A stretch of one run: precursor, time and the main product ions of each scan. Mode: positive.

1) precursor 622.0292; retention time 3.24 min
80.9460|54, 212.9042|40, 225.9403|53, 227.9249|42, 246.9174|40, 247.9295|47, 262.9713|44, 268.9208|40,
287.9485|72, 346.9499|42, 381.3721|100, 381.8850|65, 449.8555|56, 496.0090|56

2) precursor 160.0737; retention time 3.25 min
97.9863|7, 115.0528|6, 118.9571|6, 120.0733|6, 128.9445|7, 133.0623|7, 134.0132|11, 135.9998|8,
137.9680|7, 141.0941|10, 141.1215|7, 143.0721|6, 157.9756|9, 160.0735|100

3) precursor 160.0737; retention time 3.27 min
77.0041|7, 119.9723|8, 128.9492|10, 133.0645|5, 141.9561|10, 142.0427|10, 142.0648|5, 143.0701|10,
144.0906|6, 145.0459|10, 146.0576|7, 148.0496|11, 155.1645|5, 160.0725|100

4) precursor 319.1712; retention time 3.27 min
123.1046|9, 146.0840|16, 157.1163|13, 163.0710|13, 174.9716|11, 176.9560|10, 191.0672|12, 239.1066|10,
249.0718|10, 258.2205|11, 289.0333|10, 301.1540|10, 317.0863|8, 319.1728|100

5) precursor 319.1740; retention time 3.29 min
115.0541|6, 164.0828|7, 164.9830|5, 170.1149|5, 191.0842|5, 230.9889|6, 233.0291|5, 273.1083|6,
289.1343|8, 302.9689|6, 303.0046|6, 305.1328|6, 317.1785|7, 319.1721|100

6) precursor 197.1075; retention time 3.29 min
93.0638|18, 124.0766|10, 137.0851|13, 151.0353|9, 157.9914|9, 161.0961|8, 169.1242|12, 178.1175|11,
179.1012|9, 180.1075|13, 180.1339|8, 181.0756|16, 182.0832|16, 197.1051|100

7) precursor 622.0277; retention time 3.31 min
206.9569|5, 265.9509|6, 327.7942|5, 338.1594|5, 350.9521|4, 356.7420|6, 356.9551|5, 358.8957|6,
382.9006|5, 393.9744|16, 451.0556|5, 477.9934|5, 540.0026|6, 622.0315|100

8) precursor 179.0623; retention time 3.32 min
105.0660|1, 111.0755|1, 122.0546|1, 123.0697|1, 133.0611|2, 136.0180|5, 149.9990|1, 153.0685|1,
161.0595|1, 163.0306|1, 163.0836|1, 164.0386|11, 167.0872|2, 179.0627|100

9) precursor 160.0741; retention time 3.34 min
113.0916|2, 120.0784|3, 128.9493|2, 131.0027|4, 134.0941|4, 141.0161|3, 141.9567|2, 143.0722|11,
148.0559|3, 160.0741|100

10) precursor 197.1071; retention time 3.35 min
131.9737|8, 135.0935|7, 135.1164|9, 137.0925|7, 149.0644|9, 166.0862|8, 179.1027|15, 180.1428|4,
182.0826|11, 192.0170|5, 197.1065|100

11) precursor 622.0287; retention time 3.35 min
194.9598|8, 198.9448|9, 228.9085|12, 244.9306|8, 261.9032|10, 279.0057|11, 435.2558|8, 479.0096|11,
532.7631|11, 539.9857|9, 540.0055|10, 540.0790|8, 585.6999|11, 622.0283|100

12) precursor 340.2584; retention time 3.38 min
96.0775|3, 113.1077|4, 114.0890|7, 121.0988|2, 203.1062|2, 209.1621|13, 210.1693|4, 226.1919|7,
227.1738|15, 228.1760|3, 319.0702|2, 322.2497|42, 323.2599|7, 340.2574|100

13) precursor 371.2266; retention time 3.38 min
82.9433|17, 89.0579|91, 107.0731|13, 133.0852|36, 134.0875|11, 151.0800|12, 177.1095|33, 222.1022|11,
229.1465|11, 239.1466|11, 249.0844|11, 265.1811|11, 352.1537|13, 371.2283|100

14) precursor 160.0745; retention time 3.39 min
90.9443|7, 114.0768|5, 114.0881|5, 124.9984|5, 132.9809|7, 141.9588|6, 142.0386|7, 143.0718|14,
144.0642|9, 145.0511|5, 145.0827|4, 160.0758|100

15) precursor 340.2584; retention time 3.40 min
113.1111|2, 114.0911|2, 152.0780|1, 209.1627|11, 210.1539|1, 226.1896|2, 227.1738|5, 227.2094|1,
234.7697|1, 321.1549|1, 322.2484|29, 323.2525|5, 338.1082|2, 340.2584|100

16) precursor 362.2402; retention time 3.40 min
140.0672|3, 163.0701|3, 165.0847|3, 195.0970|2, 221.1706|2, 221.1838|3, 244.1694|2, 267.1299|2,
304.1629|2, 307.1537|2, 313.1406|2, 326.1434|2, 342.1103|3, 362.2398|100

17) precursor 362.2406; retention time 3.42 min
80.9304|5, 85.0399|6, 195.0960|13, 207.1036|6, 221.0669|7, 225.1085|5, 258.9141|4, 285.8600|4,
305.0683|5, 307.9550|4, 308.7440|4, 328.1852|4, 360.2415|4, 362.2405|100

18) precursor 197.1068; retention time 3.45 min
89.0605|4, 129.0771|5, 139.0463|3, 139.0746|6, 158.0105|4, 161.1020|3, 163.0136|5, 163.0428|4,
168.1033|4, 169.0755|3, 173.0193|5, 179.0744|4, 182.0800|3, 197.1059|100

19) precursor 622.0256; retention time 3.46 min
165.9390|6, 186.9499|5, 231.1109|6, 310.9629|8, 340.8510|5, 371.1148|5, 393.9799|14, 413.9714|7,
434.3152|9, 491.5131|6, 520.9912|8, 540.0038|8, 544.5416|6, 622.0264|100

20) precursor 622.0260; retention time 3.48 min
210.9353|9, 245.9337|12, 247.9128|7, 311.9525|12, 320.9946|7, 329.9520|6, 333.1369|7, 393.8878|6,
415.9744|9, 438.9406|7, 476.0621|6, 577.2462|8, 602.0167|9, 622.0328|100

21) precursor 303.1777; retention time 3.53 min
117.0826|2, 151.0742|2, 165.0874|78, 166.0912|9, 176.0339|2, 195.0976|100, 196.0996|9, 239.1215|3,
241.1319|4, 270.1410|2, 271.1529|23, 272.1508|4, 287.0279|3, 303.1769|6

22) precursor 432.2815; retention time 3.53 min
89.0582|45, 133.0831|22, 177.1054|39, 186.0926|12, 199.1679|11, 238.1008|14, 243.9701|11, 253.0476|15,
292.9968|12, 337.1223|11, 373.9294|14, 415.2545|100, 416.2573|30, 432.2843|48

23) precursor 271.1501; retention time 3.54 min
132.0827|4, 151.0704|3, 163.0717|10, 165.0881|63, 166.0921|15, 169.0443|4, 179.0826|3, 181.0845|7,
193.0530|4, 195.0972|100, 196.1016|11, 230.9063|3, 252.1998|4, 271.1490|25

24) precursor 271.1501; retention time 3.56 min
85.0835|4, 96.0896|4, 113.0665|5, 125.0518|5, 136.1103|4, 161.0618|4, 165.0866|65, 166.0895|11,
172.1324|4, 187.0735|4, 195.0349|4, 195.0976|100, 196.1030|18, 271.1520|38

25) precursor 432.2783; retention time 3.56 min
89.0363|3, 89.0575|36, 90.0600|3, 133.0846|37, 163.0705|3, 177.1099|15, 221.1388|3, 265.1443|3,
283.1740|4, 297.1539|2, 327.1947|3, 415.2533|100, 416.2556|14, 432.2795|53

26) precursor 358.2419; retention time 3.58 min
89.0569|22, 103.0738|9, 133.0831|20, 134.0887|5, 147.1031|6, 163.1049|2, 165.0992|3, 177.1081|8,
195.1057|3, 235.1053|3, 341.2165|100, 342.2206|22, 343.2137|3, 358.2411|42

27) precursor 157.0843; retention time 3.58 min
79.0189|9, 83.0836|7, 97.0694|9, 106.9898|24, 111.0770|43, 112.0802|7, 126.0409|6, 133.9636|9,
136.0484|9, 139.0754|100, 139.1218|7, 140.0771|9, 140.1044|7, 157.0850|96

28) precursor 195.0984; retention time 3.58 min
89.0588|11, 99.0531|11, 99.9814|18, 109.0602|13, 123.1120|13, 135.0423|12, 135.1221|13, 165.0855|100,
177.1131|11, 178.0570|18, 179.1145|26, 180.0562|8, 182.0803|14, 195.0969|34

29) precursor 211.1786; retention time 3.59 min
138.0905|27, 152.1123|5, 154.1177|5, 159.0657|9, 181.0754|14, 181.9489|7, 185.0658|7, 186.9391|4,
193.0463|10, 194.1562|11, 195.1089|5, 197.1157|6, 204.9943|7, 211.1807|100

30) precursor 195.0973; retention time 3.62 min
76.9677|8, 93.0736|8, 95.0882|6, 123.0422|5, 133.0847|6, 135.0583|8, 156.1068|7, 163.0566|6,
164.1184|6, 165.0875|100, 166.0888|25, 168.1008|5, 178.0869|6, 179.1077|7

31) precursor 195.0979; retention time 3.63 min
124.0778|12, 133.0453|9, 135.0388|8, 154.1249|21, 165.0869|100, 166.0953|5, 168.0992|8, 179.0999|8,
182.0805|9, 186.0399|9, 195.0979|71

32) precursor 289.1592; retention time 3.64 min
81.0659|14, 139.0712|11, 151.0711|64, 163.0702|21, 165.0861|46, 166.0905|25, 184.1096|11, 195.1012|100,
219.0757|16, 220.1044|15, 228.1324|16, 242.9533|12, 257.1346|26, 287.1546|12

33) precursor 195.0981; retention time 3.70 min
84.9584|6, 93.0594|5, 124.0808|6, 126.0517|5, 135.0417|7, 137.0937|7, 151.1126|6, 154.1050|6,
155.9945|8, 161.0814|7, 165.0869|100, 172.0187|10, 179.0895|10, 195.1015|39

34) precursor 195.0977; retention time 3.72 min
98.0759|5, 107.0837|5, 135.0409|3, 136.1172|4, 137.0921|4, 138.0741|3, 150.0897|4, 163.0706|5,
165.0610|4, 165.0867|100, 166.0886|10, 177.9758|3, 182.0864|5, 195.0976|45

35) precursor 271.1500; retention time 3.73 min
113.0534|1, 121.0650|1, 151.0723|1, 163.0709|1, 165.0867|78, 166.0892|11, 195.0972|100, 196.0985|10,
197.1138|2, 218.9757|1, 241.1420|3, 242.2160|2, 269.0844|1, 271.1498|24

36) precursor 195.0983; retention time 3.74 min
124.0456|4, 139.0768|4, 151.0597|3, 151.0925|3, 153.0880|3, 155.0397|3, 165.0189|3, 165.0866|100,
166.0909|12, 172.0694|5, 173.0567|4, 174.1035|4, 186.0028|4, 195.0973|30

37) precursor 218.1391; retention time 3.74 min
99.0427|3, 134.9251|5, 145.0084|3, 150.0754|100, 151.0873|5, 151.9320|6, 162.0777|33, 163.0826|9,
174.0775|5, 184.0723|5, 187.0512|4, 189.0821|6, 199.1026|8, 218.1389|81

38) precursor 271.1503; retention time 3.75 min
138.0762|2, 165.0861|74, 166.0867|4, 183.9931|2, 195.0973|100, 196.0994|7, 199.0260|2, 211.1273|2,
213.1325|3, 222.1144|2, 239.1268|2, 241.1384|7, 241.1698|2, 271.1502|27

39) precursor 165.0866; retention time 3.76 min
105.0573|8, 105.0751|6, 121.0619|8, 125.9845|15, 136.0580|7, 147.0756|6, 149.1200|5, 154.0752|11,
165.0870|100

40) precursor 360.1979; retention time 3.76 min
151.0695|21, 163.0718|100, 165.0835|17, 181.0825|33, 185.1714|16, 207.0995|28, 222.1121|42, 225.1099|16,
257.1365|37, 266.1338|52, 284.1465|20, 298.1607|32, 328.1622|23, 329.1747|16

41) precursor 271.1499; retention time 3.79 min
154.1207|26, 165.0863|100, 166.0698|14, 173.1325|16, 179.1020|17, 195.0617|17, 195.0956|90, 196.0997|19,
196.1316|16, 212.0795|20, 215.1405|13, 228.1409|14, 235.1264|16, 271.1538|68

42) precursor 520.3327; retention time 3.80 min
89.0570|11, 116.0550|9, 132.0510|11, 133.0840|37, 145.0658|11, 177.1126|12, 327.1073|10, 359.0156|12,
485.1855|10, 498.4906|10, 503.3118|40, 507.4985|36, 508.0057|13, 520.3349|100

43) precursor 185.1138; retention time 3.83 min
84.0436|10, 100.0706|5, 107.0751|7, 143.9558|12, 159.9689|8, 161.0181|12, 162.0023|16, 163.1132|7,
164.0565|6, 168.0571|7, 169.0669|7, 169.1176|6, 170.9665|7, 185.1140|100

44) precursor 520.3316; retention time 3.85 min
87.0438|4, 89.0582|21, 133.0842|30, 163.0675|4, 177.1095|11, 229.0708|5, 309.1941|5, 338.0824|3,
353.2203|3, 498.5053|3, 503.3024|83, 504.3090|8, 505.2977|3, 520.3345|100

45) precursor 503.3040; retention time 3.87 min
89.0561|24, 133.0847|33, 151.0707|11, 163.0717|13, 165.0878|16, 177.1098|29, 195.0956|14, 213.1261|9,
221.1149|9, 225.1043|10, 265.1663|17, 309.2006|11, 469.2380|12, 503.3066|100

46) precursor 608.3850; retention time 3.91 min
89.0566|12, 133.0865|11, 249.9487|12, 354.2036|15, 385.0341|13, 408.7122|11, 491.2837|13, 492.7635|14,
503.2842|11, 566.0369|11, 591.3555|44, 592.3593|21, 605.2823|14, 608.3898|100

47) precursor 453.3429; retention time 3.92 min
209.1625|4, 210.1479|2, 226.1897|3, 227.1861|3, 228.1781|2, 308.1410|2, 322.2506|5, 323.2506|3,
339.2725|2, 341.2534|2, 435.3316|11, 451.2506|39, 451.3218|2, 453.3436|100

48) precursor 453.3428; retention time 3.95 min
114.0906|3, 209.1629|4, 210.1461|4, 210.1663|3, 226.1897|3, 227.1760|2, 322.2479|2, 326.2802|3,
336.2306|2, 340.2623|2, 435.3339|16, 436.3392|4, 451.2513|22, 453.3436|100

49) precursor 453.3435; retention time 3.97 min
100.1092|2, 182.1513|6, 183.1525|2, 209.1626|7, 210.1490|7, 226.1953|2, 227.1735|2, 322.2513|1,
326.2825|5, 336.2252|5, 435.3324|11, 436.3392|4, 451.2507|9, 453.3432|100

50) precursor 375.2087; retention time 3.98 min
151.0726|12, 163.0721|100, 165.0881|76, 177.0866|51, 195.0997|30, 207.0983|48, 237.1246|11, 239.1232|20,
267.1307|38, 285.1343|30, 311.1562|17, 314.1537|15, 343.1836|80, 361.1931|16

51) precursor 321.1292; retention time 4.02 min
101.0590|6, 109.0984|7, 131.0470|5, 139.0719|6, 152.0296|6, 152.0817|6, 163.0647|5, 172.0745|7,
173.0336|8, 225.1115|11, 253.9523|5, 284.1894|5, 304.1357|7, 321.1284|100

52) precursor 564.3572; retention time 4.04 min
89.0573|40, 152.0729|17, 154.0839|13, 251.1262|15, 275.1008|12, 298.8600|13, 368.1338|15, 388.8797|16,
399.2602|13, 441.0129|13, 488.8455|13, 513.2377|13, 547.3342|49, 564.3585|100

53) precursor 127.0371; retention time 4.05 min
84.9585|37, 102.9665|11, 108.0352|6, 127.0351|100

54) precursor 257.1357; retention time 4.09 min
130.0336|25, 135.0758|27, 168.0914|29, 173.1080|24, 175.9725|29, 178.1680|31, 196.9526|31, 199.1472|23,
205.1155|27, 219.1362|28, 225.0981|23, 232.9079|22, 239.1297|38, 257.1348|100

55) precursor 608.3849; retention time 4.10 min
89.0582|15, 133.0842|17, 177.1083|8, 371.2312|2, 491.2929|2, 492.2927|2, 591.3564|38, 592.3621|10,
593.3465|2, 593.3911|2, 600.0765|2, 605.2614|2, 606.2814|2, 608.3850|100

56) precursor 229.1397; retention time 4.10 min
129.0780|9, 131.0828|7, 144.1005|8, 146.9607|6, 147.1159|6, 161.0603|6, 177.0070|7, 182.1526|8,
189.0032|7, 195.1192|10, 204.9625|6, 206.0520|7, 213.1728|6, 229.1394|100

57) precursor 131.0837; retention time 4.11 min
91.0532|12, 108.0102|8, 114.0560|6, 116.0591|12, 121.0435|8, 129.0745|8, 131.0836|100

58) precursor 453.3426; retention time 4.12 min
100.1105|2, 182.1529|3, 209.1631|5, 210.1473|7, 226.1903|2, 228.1606|1, 308.2669|1, 326.2795|3,
327.2796|1, 336.2271|3, 343.3084|1, 435.3333|11, 436.3344|2, 453.3431|100

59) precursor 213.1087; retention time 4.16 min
80.9448|13, 149.0373|14, 149.0595|11, 150.0865|16, 179.1096|9, 186.0896|11, 190.9667|8, 195.1036|12,
195.1293|11, 198.1373|10, 199.1757|8, 213.1053|100

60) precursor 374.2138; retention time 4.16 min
131.0683|9, 163.0710|100, 165.0844|10, 177.0914|30, 179.0774|11, 207.0984|12, 217.1053|11, 266.1334|63,
267.1399|17, 268.1155|10, 283.1431|14, 284.1522|10, 342.1882|42, 343.1973|12

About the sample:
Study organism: Sediment community
MS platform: maXis
Study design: Standards and controls accompanying a study of the metabolome of Belizean sediment. The runs include pure compound standards, a resin blank and sediment extracts made with different solvents.
This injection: material: sediment extract; method: maXis
Project: Standards and Controls Relating to Belizean Sediment Metabolome Analysis
